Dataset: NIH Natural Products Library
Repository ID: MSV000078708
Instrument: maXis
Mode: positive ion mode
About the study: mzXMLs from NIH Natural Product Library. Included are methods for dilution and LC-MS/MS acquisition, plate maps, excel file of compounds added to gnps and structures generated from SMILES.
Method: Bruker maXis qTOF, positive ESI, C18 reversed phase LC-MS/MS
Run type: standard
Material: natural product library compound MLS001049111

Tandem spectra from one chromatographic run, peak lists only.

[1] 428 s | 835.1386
305.080; 15
429.202; 100
430.204; 38
431.211; 8

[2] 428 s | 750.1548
169.996; 6
214.115; 7
224.969; 7
251.091; 7
253.088; 5
315.096; 6
333.057; 9
343.034; 6
343.130; 5
343.215; 5
397.217; 7
404.894; 7
429.188; 6
432.800; 6
486.376; 6
505.344; 7
521.222; 7
561.511; 6
605.381; 5
640.251; 6
653.310; 12
664.436; 6
677.313; 7
693.348; 15
694.358; 10
695.346; 14
696.346; 8
704.484; 6
705.129; 7
709.376; 100
710.379; 48
711.376; 74
711.629; 6
712.390; 23
747.521; 6
748.507; 5

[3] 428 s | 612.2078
183.143; 93
217.143; 79
233.178; 86
239.123; 71
247.136; 67
277.157; 79
278.893; 62
281.037; 50
301.050; 86
324.205; 64
355.085; 48
361.070; 95
401.796; 98
420.168; 95
421.251; 83
439.075; 45
446.285; 48
452.221; 74
453.237; 67
468.775; 57
472.267; 83
474.259; 69
482.880; 59
505.313; 79
522.339; 57
529.115; 67
554.285; 52
561.072; 67
563.347; 76
571.373; 100
603.404; 62
610.337; 81

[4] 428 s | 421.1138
95.088; 11
113.069; 13
115.936; 8
146.979; 12
148.046; 14
153.053; 100
154.057; 12
157.838; 9
171.140; 10
190.103; 9
191.145; 9
235.051; 10
247.086; 13
259.261; 10
263.131; 10
285.126; 12
308.839; 10
309.128; 50
310.166; 7
311.232; 12
357.245; 10
360.219; 9
361.246; 10
369.679; 7
379.203; 11
387.695; 11
418.079; 5
418.266; 6
419.273; 8

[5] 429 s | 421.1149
95.047; 14
99.875; 11
108.084; 13
125.062; 12
142.075; 14
146.985; 8
151.118; 6
153.056; 100
154.057; 40
169.097; 7
171.133; 8
180.094; 10
184.882; 9
195.089; 10
219.139; 9
227.130; 12
240.853; 15
243.952; 7
266.110; 8
284.324; 11
285.839; 12
292.231; 10
303.126; 14
309.130; 60
310.134; 18
311.131; 12
349.985; 9
354.932; 12
361.235; 10
362.244; 7
376.306; 8
404.314; 9
409.722; 8
415.857; 10
419.281; 8
419.355; 13

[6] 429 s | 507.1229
105.067; 36
107.083; 25
115.048; 23
133.065; 27
135.073; 25
145.101; 21
151.074; 100
151.101; 21
152.071; 19
161.063; 28
172.123; 21
175.068; 27
179.073; 47
180.070; 41
181.086; 19
193.101; 24
197.079; 81
197.102; 23
223.141; 20
235.136; 24
236.135; 22
250.981; 21
254.144; 24
323.217; 30
334.168; 28
335.140; 33
336.149; 35
374.767; 24
395.161; 33
396.175; 39
447.275; 57
449.268; 21
465.171; 20
504.432; 22
505.322; 43
505.333; 20

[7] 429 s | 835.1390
228.076; 4
305.076; 11
306.083; 7
421.257; 10
422.281; 6
429.205; 100
430.204; 30
431.217; 8

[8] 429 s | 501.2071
105.070; 26
121.066; 21
136.080; 24
151.074; 27
157.079; 19
165.087; 100
179.064; 23
181.124; 19
184.890; 34
196.978; 41
197.081; 39
199.079; 32
204.231; 25
205.011; 19
220.086; 21
220.996; 21
221.038; 27
222.045; 25
226.950; 21
233.096; 35
236.135; 21
251.006; 19
272.992; 33
275.021; 28
295.099; 24
330.153; 22
341.083; 24
365.052; 34
377.044; 17
390.165; 21
392.074; 25
411.077; 29
428.089; 31
457.264; 20
463.143; 30
463.188; 27

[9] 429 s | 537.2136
123.116; 20
126.001; 44
167.097; 32
175.107; 37
181.099; 33
184.885; 24
214.086; 20
217.105; 30
263.910; 32
286.907; 18
311.068; 33
347.176; 28
349.122; 24
365.201; 27
369.207; 44
401.047; 21
401.083; 15
405.187; 26
423.196; 32
426.213; 27
442.209; 18
482.238; 20
527.369; 15
533.341; 12
534.335; 30
535.326; 100

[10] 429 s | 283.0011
101.122; 26
105.037; 24
106.043; 31
133.028; 37
135.040; 10
149.023; 19
163.039; 100
267.192; 12

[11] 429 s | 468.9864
116.054; 24
147.046; 33
157.059; 25
172.115; 23
200.049; 27
214.037; 17
217.092; 18
223.081; 18
226.917; 28
230.043; 26
230.952; 23
235.268; 24
236.093; 18
240.977; 29
242.977; 19
258.983; 19
267.007; 44
268.002; 20
271.030; 20
280.008; 20
280.998; 20
282.024; 28
303.026; 19
316.249; 17
335.746; 27
337.345; 19
346.016; 20
349.085; 100
351.089; 20
352.087; 26
356.051; 17
363.046; 26
364.054; 18
405.211; 22
405.303; 18
446.475; 18

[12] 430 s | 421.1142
107.052; 19
111.030; 11
125.059; 68
126.068; 12
126.966; 12
135.044; 37
142.971; 16
148.109; 10
148.934; 16
152.056; 13
153.055; 100
153.996; 11
154.063; 14
155.068; 15
163.042; 13
171.069; 15
171.101; 14
171.135; 12
173.069; 13
184.882; 10
193.109; 15
199.062; 10
209.113; 12
226.956; 18
247.089; 14
248.073; 14
249.106; 13
255.800; 14
271.150; 12
286.870; 12
297.110; 14
298.098; 12
309.134; 23
330.793; 14
361.236; 24
377.179; 14

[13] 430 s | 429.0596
109.105; 37
138.987; 33
142.011; 36
158.968; 23
196.077; 28
213.167; 24
235.063; 37
305.073; 29
310.278; 36
311.301; 100
312.305; 32
321.042; 26
349.185; 22
371.158; 24
388.221; 4
396.341; 8
426.271; 29
427.175; 17
427.299; 32
427.471; 35

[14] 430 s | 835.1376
128.956; 6
182.893; 8
184.155; 7
191.112; 7
198.997; 8
209.003; 7
220.967; 9
221.138; 8
226.947; 8
248.233; 8
305.078; 34
306.082; 10
321.160; 7
335.148; 9
362.244; 7
362.916; 7
377.922; 7
421.243; 14
421.284; 11
428.992; 10
429.204; 100
429.263; 8
430.207; 37
430.270; 9
430.993; 8
431.257; 8
437.224; 11
452.319; 8
495.235; 7
525.852; 7
529.304; 9
538.413; 9
561.346; 10
563.338; 9
668.208; 11
780.428; 10

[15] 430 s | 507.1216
108.068; 42
133.063; 41
136.085; 41
150.131; 48
153.054; 48
153.101; 47
161.060; 40
163.004; 33
172.931; 42
177.088; 43
179.076; 86
180.078; 36
181.121; 36
197.077; 77
198.084; 45
205.080; 46
207.140; 36
223.137; 46
225.155; 43
235.045; 39
253.145; 46
262.093; 33
300.029; 42
318.224; 34
343.083; 41
348.404; 34
350.056; 36
351.028; 43
388.245; 34
426.353; 41
447.269; 66
463.191; 43
477.438; 37
504.213; 43
504.326; 72
505.328; 100

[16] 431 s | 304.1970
130.977; 41
144.084; 28
157.164; 54
175.181; 48
185.134; 29
206.047; 32
212.234; 100
213.237; 12
215.101; 33
215.989; 36
216.870; 35

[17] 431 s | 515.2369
101.896; 56
105.000; 53
106.078; 51
106.918; 53
110.055; 42
115.017; 47
117.023; 41
123.082; 52
125.055; 64
143.019; 100
145.008; 40
148.082; 38
153.052; 41
158.961; 46
161.055; 24
163.077; 85
165.058; 43
182.066; 60
184.893; 44
191.071; 42
207.045; 41
207.067; 86
209.873; 28
210.083; 76
228.082; 57
235.073; 59
237.084; 55
260.112; 45
297.710; 53
357.125; 44
382.233; 52
412.159; 40
429.185; 24
429.469; 21
437.088; 26
469.340; 44

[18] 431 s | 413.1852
95.082; 87
103.928; 67
117.074; 81
125.061; 81
135.044; 68
136.057; 100
153.055; 81
173.098; 43
192.081; 80
196.127; 37
211.195; 67
235.957; 65
250.980; 61
264.870; 85
273.043; 54
297.016; 59
302.349; 59
311.281; 72
342.282; 46
346.248; 85
348.827; 74
353.661; 65
354.110; 89
354.331; 39
356.417; 57
369.212; 41
373.150; 72
380.079; 48
384.195; 91
392.806; 57
410.838; 37
410.878; 87

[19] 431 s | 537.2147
128.958; 39
129.984; 35
147.086; 41
148.860; 40
151.970; 43
153.061; 43
181.064; 23
185.898; 25
202.018; 42
225.085; 41
237.093; 24
292.077; 32
292.904; 26
307.682; 27
308.384; 32
329.219; 34
357.143; 33
363.171; 32
365.200; 25
368.294; 32
422.211; 33
423.192; 28
425.218; 32
425.854; 25
426.208; 28
448.301; 36
461.229; 39
464.046; 25
506.149; 32
507.179; 22
513.956; 25
534.337; 35
534.457; 26
535.221; 39
535.314; 100
535.481; 19

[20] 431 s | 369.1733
109.067; 100
145.043; 71
149.045; 56
180.871; 62
180.976; 51
184.903; 100
269.261; 78
282.272; 69
284.276; 93
324.330; 62
367.409; 82

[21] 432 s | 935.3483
124.144; 5
153.054; 17
171.067; 14
172.067; 8
173.073; 6
226.956; 4
288.361; 5
296.844; 4
309.124; 6
361.232; 8
362.246; 6
419.683; 5
421.177; 5
421.253; 100
422.257; 38
423.266; 10
537.391; 12
538.392; 6

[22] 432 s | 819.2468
94.998; 5
107.966; 5
133.925; 5
135.039; 5
153.017; 9
153.053; 10
154.057; 7
161.002; 6
161.098; 6
171.063; 6
228.126; 5
255.070; 6
258.937; 5
269.111; 7
276.931; 6
305.168; 6
309.117; 6
310.130; 7
313.176; 5
325.220; 7
326.963; 6
361.241; 7
385.421; 5
389.888; 7
421.255; 100
422.260; 23
423.262; 12
424.853; 6
430.392; 6
447.206; 6
447.905; 5
451.095; 5
537.239; 6
537.386; 10
547.245; 6
557.311; 5

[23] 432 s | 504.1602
107.043; 50
109.065; 49
143.083; 57
143.151; 86
151.068; 61
163.105; 67
169.086; 67
179.071; 90
184.890; 50
190.117; 58
193.050; 60
197.079; 67
221.096; 57
230.124; 83
236.129; 74
237.160; 86
249.107; 53
253.131; 68
254.130; 50
254.156; 61
265.830; 47
274.106; 53
299.098; 53
337.278; 54
388.246; 62
393.192; 60
443.296; 88
444.302; 86
445.301; 60
463.116; 49
473.184; 57
477.466; 56
479.805; 58
501.379; 76
502.318; 86
502.374; 100

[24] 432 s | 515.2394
103.054; 42
104.998; 24
106.994; 27
115.020; 40
133.038; 37
135.074; 25
136.094; 35
136.934; 33
143.016; 100
149.062; 26
153.054; 32
161.030; 28
161.055; 27
163.074; 30
164.080; 35
173.963; 32
179.073; 28
181.047; 53
189.048; 58
195.063; 31
207.065; 47
209.086; 36
230.151; 37
235.065; 25
236.073; 35
261.094; 25
264.126; 24
277.080; 24
393.050; 27
399.234; 37
427.491; 32
445.276; 34
472.850; 29
499.357; 27
513.318; 32
513.412; 27

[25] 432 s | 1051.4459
353.163; 4
474.280; 4
497.828; 5
537.390; 100
538.400; 50
538.454; 5
539.399; 12

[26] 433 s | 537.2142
121.948; 36
153.049; 32
167.071; 41
205.093; 36
207.102; 34
216.782; 52
224.137; 48
224.877; 36
229.075; 44
233.089; 36
244.922; 30
251.091; 30
288.162; 43
292.067; 29
293.869; 37
306.207; 43
318.969; 41
354.320; 36
362.197; 32
369.181; 40
371.211; 33
377.171; 31
398.042; 30
405.168; 35
407.209; 37
423.206; 39
425.210; 36
461.255; 38
463.288; 41
465.256; 32
471.286; 33
483.334; 37
505.205; 36
507.947; 35
508.072; 32
535.319; 100

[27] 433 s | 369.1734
105.926; 98
179.119; 88
184.071; 90
195.027; 81
231.085; 88
236.136; 12
242.781; 88
245.197; 12
283.267; 100
364.850; 36

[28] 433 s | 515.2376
104.996; 26
115.022; 100
116.015; 20
117.071; 36
127.042; 23
133.061; 29
134.056; 24
135.047; 24
137.062; 19
139.076; 25
143.017; 72
161.058; 22
167.076; 22
181.048; 46
193.049; 23
195.057; 25
203.177; 20
207.060; 29
209.086; 31
213.076; 26
218.868; 26
225.062; 28
227.070; 18
227.187; 17
235.060; 21
253.062; 29
262.866; 17
282.203; 21
286.991; 20
294.887; 19
308.195; 23
309.024; 17
318.784; 25
331.216; 19
376.248; 33
417.058; 19

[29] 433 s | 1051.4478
537.391; 100
538.397; 44
539.397; 15

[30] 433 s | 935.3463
153.050; 19
154.063; 9
171.063; 17
189.073; 7
216.929; 7
226.953; 14
227.131; 9
233.917; 7
259.928; 8
263.027; 6
294.938; 8
309.134; 13
333.004; 7
361.241; 12
416.700; 8
417.273; 7
418.303; 6
418.437; 7
419.085; 7
419.317; 12
421.254; 100
422.257; 27
423.270; 13
424.308; 6
439.325; 7
440.172; 7
481.411; 9
534.328; 6
537.392; 46
538.392; 18
539.390; 24
546.245; 6
622.904; 8
674.824; 7
763.730; 8
868.611; 9

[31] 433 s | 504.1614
105.058; 48
109.096; 43
110.912; 38
133.067; 38
163.111; 37
179.068; 47
190.124; 73
197.080; 100
206.119; 37
208.129; 54
216.105; 64
225.074; 45
234.119; 39
236.121; 61
247.090; 37
249.112; 44
272.120; 68
303.181; 37
304.228; 37
308.185; 39
310.208; 47
332.196; 71
333.161; 38
371.161; 63
372.178; 41
372.266; 47
390.164; 38
390.203; 36
391.193; 52
407.187; 48
444.306; 39
445.295; 70
447.278; 51
463.185; 57
493.747; 47
502.313; 56

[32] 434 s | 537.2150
139.073; 45
149.060; 32
156.942; 42
163.889; 37
170.882; 36
193.084; 49
205.165; 44
213.077; 57
215.074; 40
223.096; 45
261.101; 50
305.170; 45
306.235; 38
307.215; 38
311.064; 37
327.680; 37
336.778; 32
360.069; 34
365.192; 37
369.198; 43
369.691; 38
417.315; 38
423.188; 49
425.207; 39
440.695; 36
441.982; 33
454.972; 36
461.410; 34
472.246; 33
477.321; 36
504.249; 51
516.546; 38
526.167; 46
534.375; 32
535.314; 100
535.443; 35

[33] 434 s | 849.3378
335.219; 8
537.393; 100
538.397; 47
539.403; 14
540.386; 6

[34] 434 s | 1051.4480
537.394; 100
538.397; 29
539.396; 12

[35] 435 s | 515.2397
98.975; 38
105.004; 38
115.016; 42
119.015; 22
133.985; 26
135.040; 34
137.062; 38
139.074; 34
143.014; 100
143.152; 34
144.025; 28
145.010; 34
145.063; 27
161.025; 27
162.029; 27
167.079; 39
169.193; 28
181.045; 36
181.075; 24
195.061; 24
205.129; 25
213.083; 32
231.083; 31
233.801; 38
235.119; 47
297.363; 24
320.208; 30
335.233; 48
347.205; 36
359.189; 34
378.332; 31
378.738; 26
425.334; 27
445.319; 26
457.366; 38
476.207; 28

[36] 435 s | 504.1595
105.920; 40
121.103; 36
159.119; 35
160.077; 36
163.113; 64
174.105; 34
176.102; 40
178.120; 41
181.123; 38
190.121; 51
191.112; 36
208.132; 78
225.059; 35
234.118; 48
236.130; 96
238.979; 36
247.099; 39
249.108; 43
249.202; 38
254.135; 55
257.071; 37
309.227; 44
330.155; 36
332.185; 54
335.220; 84
377.082; 39
392.211; 44
415.313; 41
442.295; 45
444.215; 36
444.310; 78
444.362; 37
463.185; 44
501.376; 100
502.313; 42
502.393; 46

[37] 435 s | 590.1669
137.050; 35
139.043; 51
157.931; 43
182.896; 41
187.113; 37
188.140; 50
189.133; 41
190.123; 36
191.146; 38
205.088; 37
216.142; 52
232.124; 36
236.163; 42
241.110; 65
244.125; 81
245.138; 45
251.145; 39
260.134; 50
261.133; 50
262.139; 44
263.154; 40
275.153; 35
278.198; 49
279.119; 43
300.133; 39
322.163; 34
335.220; 48
375.226; 40
400.202; 37
420.227; 39
455.325; 35
470.322; 100
478.146; 35
530.353; 94
531.348; 45
588.357; 86

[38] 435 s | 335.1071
97.062; 21
111.080; 17
117.070; 16
122.023; 18
122.049; 14
124.040; 14
125.093; 13
135.119; 15
140.037; 21
150.017; 11
168.031; 100
169.022; 12
198.997; 10
219.867; 6
241.273; 11
260.837; 10
285.139; 14
332.329; 10

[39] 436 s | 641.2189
122.018; 59
153.007; 80
184.885; 86
213.102; 76
219.012; 78
227.046; 90
267.113; 85
283.260; 75
312.286; 59
325.263; 58
335.227; 69
340.348; 59
373.284; 69
391.304; 78
418.298; 83
429.287; 63
431.302; 80
453.923; 69
489.286; 71
504.317; 63
505.326; 59
506.319; 80
559.960; 69
572.600; 75
583.312; 75
603.423; 61
634.236; 88
637.227; 95
637.488; 100
638.882; 73
639.329; 59

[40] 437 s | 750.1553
317.066; 5
401.193; 6
522.229; 5
654.082; 4
655.311; 5
693.347; 23
694.352; 12
695.350; 7
696.347; 6
697.353; 5
709.377; 100
710.379; 50
711.376; 51
712.383; 19
